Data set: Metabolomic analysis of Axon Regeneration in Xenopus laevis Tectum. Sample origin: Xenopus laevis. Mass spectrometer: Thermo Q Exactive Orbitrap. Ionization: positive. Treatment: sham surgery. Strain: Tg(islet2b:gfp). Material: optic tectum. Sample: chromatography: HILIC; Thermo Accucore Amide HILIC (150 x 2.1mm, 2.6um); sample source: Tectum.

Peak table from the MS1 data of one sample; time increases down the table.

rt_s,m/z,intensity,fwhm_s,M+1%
182,272.185,3.3e5,4,-
182,114.128,3.3e5,3,-
182,729.416,3.3e5,3,-
182,308.242,3.2e5,3,-
182,158.153,3.2e5,3,-
182,537.338,3.1e5,4,-
182,571.612,3.0e5,3,-
182,203.175,3.0e5,5,-
182,236.150,3.0e5,3,-
182,608.383,2.9e5,3,-
182,402.357,2.9e5,3,-
182,138.042,2.9e5,3,-
182,195.122,2.9e5,3,-
182,527.273,2.9e5,4,-
182,768.552,2.8e5,3,46
182,193.133,2.8e5,3,-
182,121.974,2.7e5,3,-
182,340.356,2.7e5,4,-
182,428.372,2.7e5,3,-
182,313.197,2.6e5,3,-
182,268.211,2.6e5,3,-
182,278.067,2.6e5,5,-
182,198.097,2.5e5,3,-
182,750.541,2.4e5,3,58
182,449.286,2.3e5,3,-
182,359.221,2.3e5,5,-
182,251.185,2.3e5,3,-
182,165.138,2.2e5,3,-
182,430.388,2.2e5,6,-
182,790.535,2.2e5,3,55
182,742.448,2.2e5,3,-
182,294.278,2.0e5,5,-
182,763.377,1.9e5,5,-
182,244.263,1.9e5,3,-
182,202.179,1.8e5,3,-
182,550.627,1.8e5,4,-
182,252.143,1.8e5,4,-
182,330.199,1.8e5,7,-
182,796.539,1.8e5,3,-
182,120.081,1.8e5,3,-
182,748.525,1.7e5,3,60
182,776.558,1.7e5,3,-
182,146.980,1.7e5,4,-
182,652.410,1.6e5,3,-
182,250.104,1.6e5,8,-
182,786.473,1.6e5,4,-
182,400.305,1.6e5,3,-
182,106.086,1.6e5,5,-
182,160.133,1.6e5,5,-
182,122.096,1.6e5,3,-
182,144.138,1.6e5,3,-
182,495.089,1.6e5,9,-
182,784.488,1.5e5,3,-
182,129.138,1.5e5,3,-
182,140.068,1.5e5,3,-
182,155.144,1.5e5,4,-
182,90.092,1.5e5,3,-
182,148.096,1.5e5,4,-
182,97.040,1.4e5,5,-
182,525.286,1.4e5,3,-
182,482.403,1.4e5,3,-
182,425.286,1.4e5,6,-
182,330.299,1.4e5,7,-
182,352.252,1.4e5,3,-
182,421.316,1.4e5,8,-
182,405.052,1.4e5,6,-
182,87.721,1.4e5,7,-
182,334.273,1.4e5,4,-
182,111.055,1.3e5,4,-
182,134.096,1.3e5,4,-
182,336.236,1.3e5,6,-
182,452.266,1.3e5,4,-
182,129.102,1.3e5,7,-
182,398.240,1.3e5,6,-
182,570.455,1.2e5,5,-
182,240.180,1.2e5,3,-
182,150.127,1.2e5,3,-
182,117.102,1.2e5,5,-
182,169.169,1.2e5,6,-
182,128.143,1.1e5,10,-
182,438.377,1.1e5,7,-
182,183.149,1.1e5,6,-
182,336.283,1.1e5,6,-
182,166.072,1.0e5,3,-
182,159.112,1.0e5,8,-
191,228.268,1.3e6,4,18
191,263.088,1.1e6,5,17
191,368.424,1.1e6,4,29
191,125.107,9.4e5,4,-
191,326.377,9.4e5,4,25
191,139.123,8.9e5,4,-
191,348.325,8.7e5,4,21
191,318.278,8.6e5,4,22
191,228.232,7.7e5,4,14
191,299.305,7.3e5,4,16
191,296.294,7.2e5,5,-
191,312.289,6.8e5,4,21
191,270.278,6.4e5,4,-
191,242.283,5.8e5,4,-
191,153.138,5.7e5,5,-
